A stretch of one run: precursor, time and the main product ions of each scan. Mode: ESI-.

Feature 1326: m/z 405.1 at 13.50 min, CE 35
**+, up to 5%** 361.2; 366.9; 213.1; 347.4; 315.0
**++, 5 to 25%** 301.0; 386.9; 343.1
**+++, 25 to 60%** 191.0
**++++, over 60%** 369.2

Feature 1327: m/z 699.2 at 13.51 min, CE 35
**++, 5 to 25%** 565.3; 477.3; 452.0; 552.6; 600.4; 490.4; 441.2; 536.3; 554.0; 368.9; 584.1; 414.8; 593.2; 212.8; 491.1; 519.4; 271.9; 513.3; 505.9
**+++, 25 to 60%** 573.4; 571.3; 660.6; 681.3; 597.3
**++++, over 60%** 662.9; 415.8; 357.1; 661.2

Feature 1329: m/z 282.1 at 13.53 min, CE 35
**+, up to 5%** 133.0
**++++, over 60%** 150.0

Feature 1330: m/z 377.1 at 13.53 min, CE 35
**+, up to 5%** 112.8; 323.0; 250.8; 225.1; 244.2; 215.0; 132.9; 360.2; 332.1; 333.0; 119.0; 317.1; 377.3; 266.4; 287.2; 273.2; 191.2; 334.2
**++, 5 to 25%** 267.1; 143.0; 262.9; 359.1; 221.2; 315.0
**+++, 25 to 60%** 341.0; 179.0; 280.9
**++++, over 60%** 161.0

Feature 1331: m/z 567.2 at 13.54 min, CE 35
**+, up to 5%** 225.0
**++++, over 60%** 531.2

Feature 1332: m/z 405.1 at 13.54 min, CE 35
**+, up to 5%** 317.2; 343.1; 337.1; 279.1; 315.2; 243.2; 295.1; 224.9; 345.0; 367.1; 361.1; 359.3
**++, 5 to 25%** 301.1; 191.1; 387.0; 347.1
**++++, over 60%** 369.2

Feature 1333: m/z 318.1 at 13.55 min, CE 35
**+, up to 5%** 274.0
**++++, over 60%** 282.1

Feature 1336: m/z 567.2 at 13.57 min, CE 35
**+, up to 5%** 224.9; 548.5
**++++, over 60%** 531.2

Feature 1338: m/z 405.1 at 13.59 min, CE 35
**+, up to 5%** 345.0; 317.0; 279.1; 315.0; 225.1; 361.1; 271.2; 329.3; 231.6; 273.0
**++, 5 to 25%** 191.1; 301.0; 347.2; 343.1; 295.2; 387.2
**++++, over 60%** 369.1

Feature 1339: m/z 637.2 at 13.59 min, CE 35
**++, 5 to 25%** 493.1; 564.1; 237.0; 503.3; 599.3; 519.9; 502.7; 511.0; 364.3; 556.0; 547.1; 390.5; 488.9; 413.5; 439.1; 569.4; 343.9; 526.4; 592.5; 387.1; 249.0
**+++, 25 to 60%** 549.1; 591.1; 601.4; 539.0
**++++, over 60%** 295.2; 619.2; 600.6

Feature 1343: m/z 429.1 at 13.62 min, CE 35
**+, up to 5%** 341.7; 229.0; 303.0; 323.2; 261.1; 327.2; 316.9; 258.8; 328.3; 305.2; 311.2; 354.8; 267.1; 243.2; 143.0; 353.1
**++, 5 to 25%** 280.9; 383.1; 393.1; 262.8; 410.9; 221.1; 325.1; 385.2; 390.9
**+++, 25 to 60%** 179.0
**++++, over 60%** 161.0; 341.0

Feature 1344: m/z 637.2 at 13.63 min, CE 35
**++, 5 to 25%** 532.8; 447.0; 601.1; 591.2; 503.1; 600.4; 421.0; 486.8; 428.9; 547.4; 353.3; 511.1; 373.4; 379.1; 563.2; 489.3; 607.7; 291.1; 599.2; 313.1; 458.0; 531.6; 331.2; 490.9; 391.0
**+++, 25 to 60%** 295.2; 548.8
**++++, over 60%** 619.1

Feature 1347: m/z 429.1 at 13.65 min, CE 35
**+, up to 5%** 308.7; 249.0; 391.0; 372.1; 309.3; 412.6; 361.2; 299.9; 251.2; 130.9; 287.1
**++, 5 to 25%** 411.0; 221.1; 263.0; 323.1; 325.1; 178.3; 383.2; 340.5; 335.0; 339.1; 371.1; 143.1
**+++, 25 to 60%** 179.0; 281.0; 393.1
**++++, over 60%** 161.0; 341.1

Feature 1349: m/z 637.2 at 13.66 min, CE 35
**++, 5 to 25%** 591.4; 331.2; 531.3; 559.2; 601.5; 280.9; 615.3; 439.0; 539.2; 508.2; 576.8; 599.2; 429.2; 520.3; 502.8; 386.9; 458.7; 372.1; 294.1; 467.2; 525.3; 499.0
**+++, 25 to 60%** 595.2; 533.1; 522.3
**++++, over 60%** 600.9; 295.3; 619.1

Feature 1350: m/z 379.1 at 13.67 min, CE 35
**+, up to 5%** 118.8; 288.9; 323.1; 283.0; 275.1; 162.0; 259.2; 222.0; 255.0; 291.1; 253.9; 318.9; 282.1; 335.2; 324.9
**++, 5 to 25%** 281.0; 262.9; 333.0; 221.0; 143.1; 180.0; 311.0; 217.2; 163.1
**+++, 25 to 60%** 341.1; 179.0; 343.1
**++++, over 60%** 161.1

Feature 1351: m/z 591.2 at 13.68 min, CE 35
**+, up to 5%** 391.1; 544.9; 340.3; 553.1; 281.1; 482.9; 513.4; 532.1; 573.7; 421.3; 567.4; 434.9; 354.8; 529.2; 226.7; 250.3; 462.2; 249.0
**++, 5 to 25%** 442.7; 425.2; 383.1; 555.0; 179.1; 572.9; 456.9; 413.1
**+++, 25 to 60%** 341.0
**++++, over 60%** 503.1

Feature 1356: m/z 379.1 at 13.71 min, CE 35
**+, up to 5%** 335.0; 311.1; 112.9; 281.8; 360.0; 244.8; 318.1; 336.0; 283.1; 250.2; 163.1; 210.5
**++, 5 to 25%** 333.0; 142.9; 162.0; 263.0; 221.0; 361.1; 343.1; 217.0; 342.0; 254.1; 323.1; 272.0
**+++, 25 to 60%** 341.1; 280.8
**++++, over 60%** 161.0; 179.0

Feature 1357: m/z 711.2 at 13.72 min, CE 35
**++, 5 to 25%** 456.3; 587.1; 503.2; 418.9; 327.1; 511.0; 591.4; 501.6; 692.8; 667.7; 619.2; 548.4; 531.0; 673.1; 665.5; 582.5; 469.1; 515.2; 545.2
**+++, 25 to 60%** 589.7; 369.1; 533.2; 623.2; 579.0; 621.1
**++++, over 60%** 664.9; 675.0; 576.9

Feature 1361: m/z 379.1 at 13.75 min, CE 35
**+, up to 5%** 333.1; 181.1; 163.1; 118.9; 210.1; 272.1; 216.1; 334.4; 361.2; 283.0; 144.2; 254.1; 217.1; 269.0
**++, 5 to 25%** 263.1; 162.0; 221.1; 245.0; 342.1; 343.0; 180.1; 321.1; 360.4; 143.0
**+++, 25 to 60%** 341.1; 179.0; 280.8
**++++, over 60%** 160.9

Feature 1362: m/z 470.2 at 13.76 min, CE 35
**+, up to 5%** 294.0; 433.8; 308.2; 338.6; 432.1; 186.9; 373.2; 366.6; 311.0
**++, 5 to 25%** 340.2; 221.1; 262.8; 380.3; 323.1; 452.1; 143.0; 383.0; 281.2; 412.2; 416.2; 425.7; 453.1; 371.9; 424.1
**+++, 25 to 60%** 179.0; 341.0; 280.5
**++++, over 60%** 161.0

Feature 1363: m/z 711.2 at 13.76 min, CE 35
**+, up to 5%** 584.9; 505.1
**++, 5 to 25%** 582.2; 601.5; 590.8; 533.3; 340.1; 650.6; 387.3; 311.1; 622.6; 620.3; 333.0; 470.9; 665.6; 581.1; 443.0; 511.1; 666.2; 325.9; 351.3; 512.1
**+++, 25 to 60%** 502.9; 674.9
**++++, over 60%** 664.9; 369.1

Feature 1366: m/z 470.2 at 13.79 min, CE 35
**+, up to 5%** 433.9; 343.9; 280.1; 309.4; 263.1; 328.1; 308.2; 262.5; 143.1; 422.1; 312.0; 334.1; 273.1; 433.0; 440.5; 358.4
**++, 5 to 25%** 221.1; 380.2; 412.8; 372.0; 424.1; 409.9; 403.1; 452.1
**+++, 25 to 60%** 340.9; 179.0; 281.0
**++++, over 60%** 161.0

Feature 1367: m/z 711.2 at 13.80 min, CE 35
**+, up to 5%** 665.9; 341.2; 533.2; 300.3; 582.1; 443.1
**++, 5 to 25%** 368.9; 478.8; 623.1; 265.2; 673.0; 674.2; 604.9; 693.4; 652.8; 330.9; 654.1; 667.2; 433.4; 450.1; 581.4; 549.0; 595.3; 548.0; 425.3; 692.8
**+++, 25 to 60%** 675.2
**++++, over 60%** 665.2

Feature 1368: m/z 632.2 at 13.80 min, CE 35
**+, up to 5%** 391.1; 597.0; 221.2; 288.9; 289.9; 327.3; 456.1; 588.0; 262.9; 572.4; 319.2; 595.4; 586.0; 467.6; 506.3; 392.2; 280.4; 328.9; 594.1
**++, 5 to 25%** 443.0; 596.1; 383.2; 425.1; 613.8; 536.2; 382.1
**+++, 25 to 60%** 341.0
**++++, over 60%** 503.2

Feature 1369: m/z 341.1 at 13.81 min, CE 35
**+, up to 5%** 233.1; 225.0; 107.2; 249.4; 265.1
**++, 5 to 25%** 112.9; 143.3; 119.0; 297.2; 253.0; 215.0; 295.0; 273.2; 114.8; 268.9; 311.0; 130.7; 212.9; 298.0; 133.1; 209.4; 267.3
**+++, 25 to 60%** 161.1; 283.3; 281.1; 323.0
**++++, over 60%** 304.9; 178.9

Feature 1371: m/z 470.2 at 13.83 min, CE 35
**+, up to 5%** 372.2; 423.8; 322.9; 382.0; 200.9; 403.1; 425.9; 398.2; 305.3; 290.4; 392.2; 440.3; 380.8; 331.2
**++, 5 to 25%** 452.0; 380.1; 281.0; 308.2; 143.0; 433.9; 402.1; 410.2; 262.8; 432.2
**+++, 25 to 60%** 221.1; 179.0
**++++, over 60%** 160.9; 341.1

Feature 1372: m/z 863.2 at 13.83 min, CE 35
**+, up to 5%** 442.9; 425.2; 767.1; 262.9; 536.6; 341.1; 817.8; 825.2; 700.8; 737.1; 647.3; 660.1; 383.4
**++, 5 to 25%** 664.6; 749.1; 707.3; 502.9; 587.2; 605.1; 545.2
**+++, 25 to 60%** 665.2
**++++, over 60%** 827.2

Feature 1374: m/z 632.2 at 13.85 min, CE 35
**+, up to 5%** 262.2; 506.3; 288.7; 588.4; 544.1; 281.0; 213.1; 486.0; 542.0; 365.8; 221.2; 411.8; 263.4; 557.0; 568.3
**++, 5 to 25%** 290.2; 443.0; 383.2; 596.1; 468.5; 594.0; 311.9; 572.3; 586.0
**+++, 25 to 60%** 341.0; 425.0; 502.7
**++++, over 60%** 503.3

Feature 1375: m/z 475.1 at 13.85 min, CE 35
**++, 5 to 25%** 385.1; 231.0; 387.1; 439.1; 362.9; 454.6; 365.0; 325.1; 415.6; 407.1; 417.2; 393.0; 203.1; 458.1; 289.1; 188.8; 333.1; 313.1; 341.1; 327.2; 358.0; 208.2
**+++, 25 to 60%** 415.0; 401.3; 371.1; 429.1; 436.9
**++++, over 60%** 457.1

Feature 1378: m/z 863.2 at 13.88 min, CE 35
**+, up to 5%** 340.9; 748.8; 545.1; 521.1; 586.5; 425.2; 383.3; 749.5; 766.8; 845.3; 694.7; 280.3; 848.7; 731.9; 804.8; 808.4
**++, 5 to 25%** 502.9; 707.3; 587.1; 605.0; 443.0; 767.4
**+++, 25 to 60%** 665.1
**++++, over 60%** 827.2

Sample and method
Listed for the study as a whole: food metagenome, blank sample
Mass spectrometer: LTQ-FT (Thermo Fisher Scientific)
Run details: food: Bread; organism: food metagenome
Title: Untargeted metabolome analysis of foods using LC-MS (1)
